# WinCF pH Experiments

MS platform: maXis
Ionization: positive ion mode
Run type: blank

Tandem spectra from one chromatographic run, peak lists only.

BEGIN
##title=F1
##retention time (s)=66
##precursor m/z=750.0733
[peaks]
129.0517 ... 100
705.9813 ... 12
130.0505 ... 11
645.0153 ... 11
130.0709 ... 11
282.8968 ... 11
331.0353 ... 11
441.2969 ... 11
722.9525 ... 11
583.8720 ... 10
644.7326 ... 10
582.8926 ... 9
497.2108 ... 9
623.0980 ... 9
588.9503 ... 9
613.0759 ... 9
694.8614 ... 8
644.0170 ... 8
706.9969 ... 8
494.2941 ... 7
512.9576 ... 7
606.8167 ... 7
END

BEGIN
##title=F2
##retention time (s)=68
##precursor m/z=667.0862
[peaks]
622.0292 ... 100
623.0279 ... 25
314.9357 ... 15
622.1652 ... 12
622.1221 ... 11
624.0245 ... 11
277.0000 ... 10
249.2572 ... 10
484.9649 ... 10
477.9949 ... 9
456.3384 ... 9
328.7390 ... 8
419.8216 ... 8
482.9359 ... 7
523.8964 ... 7
603.1349 ... 7
266.9918 ... 7
620.8519 ... 6
178.9765 ... 6
339.2995 ... 6
356.9820 ... 6
540.0154 ... 6
END

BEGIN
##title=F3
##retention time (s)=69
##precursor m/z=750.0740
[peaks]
129.0524 ... 100
644.0863 ... 13
437.9083 ... 13
131.0565 ... 12
225.1440 ... 12
130.0708 ... 11
500.8916 ... 11
194.9324 ... 11
488.9916 ... 10
724.9738 ... 10
130.0522 ... 9
705.9742 ... 9
709.8534 ... 9
632.0109 ... 8
697.0948 ... 8
729.9598 ... 8
645.0359 ... 8
507.8512 ... 8
656.0672 ... 8
536.0547 ... 7
629.1258 ... 7
644.0120 ... 7
END

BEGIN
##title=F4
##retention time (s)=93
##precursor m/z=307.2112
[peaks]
121.0125 ... 100
171.0164 ... 90
153.0029 ... 84
155.0172 ... 49
137.0090 ... 48
172.0133 ... 31
119.0021 ... 26
156.9962 ... 22
113.0610 ... 21
157.9972 ... 20
122.9926 ... 18
137.0330 ... 16
110.1068 ... 16
138.9872 ... 15
133.9120 ... 15
139.0259 ... 15
101.0586 ... 15
106.9777 ... 15
175.0626 ... 15
104.9850 ... 14
173.0155 ... 14
201.1650 ... 13
END

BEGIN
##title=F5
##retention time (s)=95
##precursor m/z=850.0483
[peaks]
808.0025 ... 100
225.0489 ... 18
622.0419 ... 17
181.2014 ... 13
528.6074 ... 12
193.0970 ... 11
807.3662 ... 11
228.0918 ... 10
584.2471 ... 10
549.8765 ... 10
587.7405 ... 9
808.1025 ... 9
631.3273 ... 8
419.9035 ... 8
808.7336 ... 7
809.1180 ... 7
171.0644 ... 7
296.1034 ... 7
355.9466 ... 7
850.0589 ... 7
808.4114 ... 6
792.3507 ... 5
END

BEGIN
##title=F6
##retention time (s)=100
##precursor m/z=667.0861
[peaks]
622.0272 ... 100
623.0340 ... 18
173.0721 ... 10
396.1478 ... 10
203.0781 ... 10
473.0278 ... 9
538.9769 ... 8
460.0319 ... 8
475.9896 ... 8
423.0456 ... 7
540.0135 ... 7
617.9089 ... 6
624.0362 ... 6
222.9929 ... 6
541.0233 ... 6
391.0094 ... 6
157.0541 ... 6
478.0691 ... 6
477.9865 ... 6
291.9619 ... 5
604.2292 ... 5
540.9030 ... 5
END

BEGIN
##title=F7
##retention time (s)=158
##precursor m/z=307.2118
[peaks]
121.0137 ... 100
153.0038 ... 80
171.0136 ... 76
137.0074 ... 69
155.0189 ... 43
172.0105 ... 20
138.9849 ... 18
173.0129 ... 18
122.0144 ... 16
119.0131 ... 14
198.1148 ... 14
104.9791 ... 13
266.0769 ... 13
156.9978 ... 13
157.0193 ... 13
129.0437 ... 12
260.9400 ... 12
144.0453 ... 12
157.9997 ... 12
115.1226 ... 12
123.0124 ... 12
198.1428 ... 12
END

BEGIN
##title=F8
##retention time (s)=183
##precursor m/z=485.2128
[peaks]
172.0974 ... 100
254.1002 ... 88
255.1050 ... 21
278.1095 ... 13
194.0775 ... 12
219.0654 ... 12
326.9180 ... 11
110.0712 ... 11
158.1796 ... 11
263.8894 ... 10
376.9138 ... 10
377.0759 ... 10
174.0986 ... 10
285.0271 ... 10
428.1920 ... 10
229.0081 ... 10
254.1369 ... 10
256.1043 ... 10
287.1689 ... 9
139.0906 ... 9
363.0089 ... 9
359.0319 ... 9
END

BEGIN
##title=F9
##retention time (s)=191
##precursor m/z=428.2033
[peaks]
184.0746 ... 100
167.0558 ... 18
307.0490 ... 12
149.0455 ... 12
360.2459 ... 10
228.0767 ... 9
327.0943 ... 9
250.1746 ... 8
335.2295 ... 8
172.1006 ... 8
314.9149 ... 8
331.2308 ... 8
327.1590 ... 8
123.0785 ... 8
195.9747 ... 7
245.1384 ... 7
124.9935 ... 7
410.7040 ... 7
185.0788 ... 7
250.1306 ... 7
297.0001 ... 7
409.8987 ... 7
END

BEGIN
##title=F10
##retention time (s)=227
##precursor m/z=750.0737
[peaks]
129.0518 ... 100
302.0742 ... 12
530.9447 ... 12
128.0812 ... 12
338.7724 ... 11
388.2195 ... 11
130.0549 ... 11
644.0222 ... 11
161.0398 ... 10
283.0338 ... 10
588.0723 ... 10
508.9673 ... 10
98.0991 ... 9
376.9638 ... 9
386.9906 ... 9
130.1570 ... 9
502.9402 ... 9
689.3649 ... 8
66.9697 ... 8
431.9968 ... 8
438.9697 ... 8
540.9766 ... 8
END

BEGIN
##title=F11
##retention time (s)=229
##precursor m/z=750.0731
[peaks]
129.0525 ... 100
464.1938 ... 15
353.1729 ... 13
130.0544 ... 13
191.0417 ... 13
296.0518 ... 12
156.0493 ... 12
444.8786 ... 12
522.0511 ... 10
256.9862 ... 10
525.2898 ... 10
172.0902 ... 9
545.2294 ... 9
361.2009 ... 8
363.9412 ... 8
644.0198 ... 8
274.1031 ... 8
545.0948 ... 8
651.1586 ... 8
657.3717 ... 8
676.0125 ... 8
591.2488 ... 8
END

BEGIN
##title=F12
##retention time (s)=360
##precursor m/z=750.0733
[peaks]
129.0529 ... 100
250.9267 ... 21
184.0704 ... 16
129.0031 ... 16
445.0256 ... 15
281.1111 ... 15
133.0852 ... 15
306.9689 ... 14
131.0954 ... 14
394.8553 ... 14
532.9672 ... 13
111.1186 ... 13
158.9657 ... 13
748.4162 ... 12
130.0528 ... 12
150.9468 ... 11
402.2562 ... 11
440.8297 ... 11
140.0770 ... 10
380.9499 ... 10
251.1283 ... 10
378.3781 ... 10
END

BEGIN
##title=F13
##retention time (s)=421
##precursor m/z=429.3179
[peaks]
324.3264 ... 100
311.2928 ... 84
429.3174 ... 65
312.2982 ... 28
254.9507 ... 22
135.0829 ... 21
155.0105 ... 20
184.1295 ... 20
296.3150 ... 20
319.0196 ... 19
307.1496 ... 18
247.0152 ... 18
229.0862 ... 17
261.8781 ... 17
295.1870 ... 17
199.0950 ... 17
226.2549 ... 16
377.2532 ... 16
158.9629 ... 16
248.9873 ... 16
325.3339 ... 16
184.0702 ... 15
END

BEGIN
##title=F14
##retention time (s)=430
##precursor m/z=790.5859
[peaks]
184.0728 ... 100
133.0842 ... 48
177.1101 ... 34
221.1428 ... 29
227.2354 ... 25
315.2879 ... 18
271.2614 ... 14
218.1485 ... 13
397.2523 ... 13
591.3696 ... 12
125.1363 ... 12
265.2085 ... 12
337.2924 ... 12
205.1398 ... 11
265.1645 ... 11
131.0740 ... 11
149.1935 ... 10
239.1438 ... 10
286.9702 ... 10
354.3029 ... 10
371.2202 ... 10
94.1085 ... 10
END

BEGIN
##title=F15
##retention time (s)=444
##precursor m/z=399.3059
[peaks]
399.3067 ... 100
123.0852 ... 15
254.1423 ... 14
239.2362 ... 14
184.0773 ... 14
292.3120 ... 14
230.0080 ... 13
357.2340 ... 13
393.2138 ... 12
184.9723 ... 12
131.9822 ... 11
171.0644 ... 11
125.1335 ... 10
301.1321 ... 10
355.2207 ... 10
290.1782 ... 10
298.6983 ... 10
228.0197 ... 9
313.2099 ... 9
303.1672 ... 8
252.9396 ... 8
251.0652 ... 7
END

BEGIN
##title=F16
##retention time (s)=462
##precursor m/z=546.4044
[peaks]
546.4061 ... 100
410.9171 ... 50
202.0255 ... 49
488.3851 ... 48
334.1963 ... 46
319.2469 ... 45
280.1550 ... 44
329.2076 ... 42
217.0956 ... 41
210.1176 ... 40
140.0674 ... 39
252.1653 ... 38
353.2585 ... 38
357.9402 ... 37
258.9847 ... 36
147.1102 ... 33
165.0883 ... 32
292.8760 ... 32
164.9249 ... 31
197.0222 ... 31
199.9767 ... 31
230.0831 ... 31
END

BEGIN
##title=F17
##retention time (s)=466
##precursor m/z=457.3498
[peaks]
457.3520 ... 100
261.1389 ... 14
116.0671 ... 13
352.3531 ... 13
134.9998 ... 12
352.1573 ... 12
300.1564 ... 11
301.1352 ... 11
159.0036 ... 10
298.0731 ... 10
120.9880 ... 10
274.0667 ... 10
284.8224 ... 10
343.2290 ... 10
337.1098 ... 10
245.0354 ... 9
225.0546 ... 8
334.9599 ... 8
239.0976 ... 8
111.1164 ... 8
178.9686 ... 7
444.9748 ... 7
END

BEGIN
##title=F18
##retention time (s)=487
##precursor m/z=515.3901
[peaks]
515.3892 ... 100
180.8989 ... 6
220.0784 ... 6
399.2909 ... 6
155.0080 ... 5
377.2956 ... 5
492.9000 ... 5
379.1744 ... 5
144.1119 ... 5
245.1069 ... 5
164.9197 ... 5
288.8452 ... 5
453.3409 ... 5
111.0461 ... 5
205.0115 ... 5
107.9666 ... 5
305.1913 ... 4
406.7691 ... 4
500.1132 ... 4
344.2935 ... 4
357.0231 ... 4
513.8893 ... 4
END

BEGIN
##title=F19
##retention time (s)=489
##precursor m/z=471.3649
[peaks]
471.3647 ... 100
157.1212 ... 12
110.1004 ... 11
202.0707 ... 9
222.8799 ... 9
224.0269 ... 9
404.3194 ... 9
331.2376 ... 8
142.9474 ... 7
331.1508 ... 7
385.1783 ... 7
469.3197 ... 7
184.0863 ... 7
306.8571 ... 6
345.2495 ... 6
354.2231 ... 6
121.0120 ... 6
237.1559 ... 6
265.0692 ... 6
275.0218 ... 6
196.0941 ... 6
278.1557 ... 6
END

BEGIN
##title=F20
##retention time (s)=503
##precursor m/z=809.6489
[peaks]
184.0724 ... 100
125.0001 ... 15
335.3021 ... 15
293.2063 ... 12
431.3692 ... 12
189.0605 ... 11
269.0356 ... 11
451.3248 ... 11
809.6454 ... 11
210.8849 ... 11
337.1355 ... 11
338.2240 ... 11
432.6913 ... 10
296.9589 ... 10
339.3838 ... 10
157.0865 ... 10
163.0236 ... 10
184.1083 ... 10
346.9656 ... 10
121.9981 ... 10
251.2068 ... 10
307.0453 ... 10
END

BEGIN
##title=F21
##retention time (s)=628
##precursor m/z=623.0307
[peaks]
226.9536 ... 100
623.0281 ... 77
97.1052 ... 41
620.4272 ... 40
459.2722 ... 39
544.7363 ... 39
161.1202 ... 39
188.0992 ... 39
180.1322 ... 37
308.6873 ... 37
243.1437 ... 37
377.2141 ... 36
300.9760 ... 36
233.0714 ... 34
224.1158 ... 33
287.1884 ... 33
349.1082 ... 33
620.3456 ... 33
454.7678 ... 32
312.2423 ... 31
396.0795 ... 31
619.6082 ... 31
END

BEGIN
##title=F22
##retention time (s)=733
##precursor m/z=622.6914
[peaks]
622.6873 ... 100
494.5618 ... 47
206.8888 ... 44
274.8846 ... 39
293.1758 ... 39
492.5445 ... 38
620.4186 ... 35
162.9983 ... 33
619.4449 ... 33
365.0116 ... 31
327.1375 ... 31
557.4159 ... 31
360.9178 ... 30
269.1172 ... 30
357.2039 ... 30
437.1687 ... 30
367.0820 ... 29
209.0847 ... 28
351.0320 ... 28
511.5631 ... 28
268.9640 ... 28
216.9185 ... 27
END

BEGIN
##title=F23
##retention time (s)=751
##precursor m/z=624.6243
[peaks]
622.0301 ... 100
254.2832 ... 29
282.3116 ... 27
226.9509 ... 20
540.0068 ... 20
623.0298 ... 19
257.1870 ... 16
511.5989 ... 14
310.2757 ... 12
331.1793 ... 12
172.1189 ... 11
143.9904 ... 11
296.3303 ... 11
366.4179 ... 11
255.2927 ... 10
354.8858 ... 10
177.1173 ... 10
269.0812 ... 10
170.9629 ... 10
283.3186 ... 10
134.9989 ... 10
311.2954 ... 10
END

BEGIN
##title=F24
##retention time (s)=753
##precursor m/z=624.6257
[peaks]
622.0255 ... 100
282.3164 ... 34
624.6258 ... 28
158.9604 ... 20
623.0309 ... 20
254.2804 ... 17
226.9520 ... 15
340.3495 ... 15
616.7524 ... 15
477.9842 ... 14
184.9963 ... 14
622.7219 ... 14
311.2957 ... 13
178.9924 ... 13
492.5515 ... 13
622.6806 ... 12
510.5728 ... 12
538.6165 ... 12
312.8788 ... 12
455.9731 ... 12
133.0874 ... 11
342.1576 ... 11
END

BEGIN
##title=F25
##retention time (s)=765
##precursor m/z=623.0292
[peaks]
623.0320 ... 100
483.7870 ... 34
311.9262 ... 31
482.2143 ... 31
287.9198 ... 30
289.9911 ... 30
376.8704 ... 29
226.9504 ... 29
427.2577 ... 29
603.5535 ... 29
256.2309 ... 28
352.9030 ... 28
354.9673 ... 28
162.9953 ... 27
235.0114 ... 27
621.4304 ... 27
283.3175 ... 26
495.5620 ... 26
510.5592 ... 26
621.3821 ... 26
149.1372 ... 25
158.9676 ... 25
END

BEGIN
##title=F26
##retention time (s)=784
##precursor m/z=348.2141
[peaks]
230.1399 ... 100
148.0873 ... 39
206.1416 ... 31
231.1432 ... 28
248.1475 ... 24
162.1058 ... 14
231.1816 ... 13
207.1350 ... 13
228.1361 ... 12
274.2374 ... 12
165.0727 ... 12
327.0791 ... 11
165.1184 ... 11
276.9036 ... 11
123.0892 ... 10
182.1333 ... 10
168.1233 ... 10
218.0100 ... 10
248.1878 ... 10
149.0863 ... 10
151.0734 ... 10
265.1367 ... 10
END

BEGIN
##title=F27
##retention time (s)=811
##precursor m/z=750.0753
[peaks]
129.0520 ... 100
409.0091 ... 17
602.8806 ... 14
135.9993 ... 13
172.0978 ... 13
130.0541 ... 10
130.9654 ... 10
446.9305 ... 10
564.7979 ... 10
644.0110 ... 10
610.1060 ... 9
126.0756 ... 9
577.9736 ... 9
694.9863 ... 9
660.9483 ... 9
552.2552 ... 8
728.9929 ... 8
579.8915 ... 8
429.0104 ... 8
546.9288 ... 8
602.0139 ... 8
608.7614 ... 8
END

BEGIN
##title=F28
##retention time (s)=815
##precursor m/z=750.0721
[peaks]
129.0503 ... 100
644.0203 ... 20
130.0511 ... 13
441.4926 ... 12
584.8514 ... 12
131.0564 ... 11
461.8578 ... 11
139.0341 ... 10
614.7595 ... 10
659.9164 ... 10
316.0653 ... 9
618.7383 ... 9
671.0643 ... 9
648.6746 ... 8
540.8005 ... 8
453.0319 ... 8
633.9458 ... 8
441.9438 ... 7
618.8174 ... 7
584.8034 ... 7
566.0836 ... 7
574.9048 ... 7
END
